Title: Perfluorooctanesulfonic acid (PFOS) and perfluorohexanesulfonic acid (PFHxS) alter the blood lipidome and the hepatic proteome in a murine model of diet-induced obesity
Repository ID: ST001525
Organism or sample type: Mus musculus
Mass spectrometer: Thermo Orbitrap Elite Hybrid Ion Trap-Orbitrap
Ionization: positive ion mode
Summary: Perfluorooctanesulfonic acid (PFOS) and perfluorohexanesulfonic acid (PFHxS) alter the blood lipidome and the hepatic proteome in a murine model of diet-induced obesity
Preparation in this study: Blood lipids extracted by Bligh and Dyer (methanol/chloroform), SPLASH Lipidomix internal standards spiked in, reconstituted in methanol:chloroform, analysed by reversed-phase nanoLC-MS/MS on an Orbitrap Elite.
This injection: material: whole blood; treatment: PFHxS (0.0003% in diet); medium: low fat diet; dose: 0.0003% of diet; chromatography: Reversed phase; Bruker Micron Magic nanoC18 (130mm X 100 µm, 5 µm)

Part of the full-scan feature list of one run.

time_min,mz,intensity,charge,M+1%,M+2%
52.10,874.577,1.0e3,-,-,-
52.10,803.596,1.0e3,-,-,-
52.14,776.579,7.0e3,-,-,-
52.14,395.352,1.5e3,-,-,-
52.14,800.614,1.1e3,-,-,-
52.20,363.022,1.2e3,-,-,-
52.20,652.416,1.0e3,-,-,-
52.23,482.324,4.2e3,-,-,-
52.23,838.629,1.0e3,-,-,-
52.23,686.200,9.8e2,-,-,-
52.23,368.339,9.5e2,-,-,-
52.28,389.251,2.1e3,-,-,-
52.28,365.264,1.4e3,-,-,-
52.28,397.107,1.0e3,-,-,-
52.28,496.131,1.0e3,-,-,-
52.31,390.277,2.1e3,-,-,-
52.31,676.453,1.1e3,-,-,-
52.31,467.336,1.1e3,-,-,-
52.31,857.570,1.0e3,-,-,-
52.31,535.969,9.1e2,-,-,-
52.35,504.305,2.2e3,-,-,-
52.35,376.259,2.1e3,-,-,-
52.35,817.256,1.5e3,-,-,-
52.35,369.428,1.3e3,-,-,-
52.35,378.094,1.3e3,-,-,-
52.43,413.077,2.8e3,-,-,-
52.43,443.253,1.8e3,-,-,-
52.43,508.339,1.4e3,-,-,-
52.43,616.175,1.2e3,-,-,-
52.43,500.172,1.2e3,-,-,-
52.49,391.091,9.0e3,2,71,-
52.49,559.117,7.8e3,1,45,48
52.49,411.081,5.5e3,-,-,-
52.49,392.090,5.4e3,2,55,-
52.49,391.781,3.5e3,-,-,-
52.49,414.270,3.5e3,-,-,-
52.49,425.288,3.4e3,-,-,-
52.49,485.099,2.1e3,-,-,-
52.49,483.327,1.3e3,-,-,-
52.49,413.378,1.1e3,-,-,-
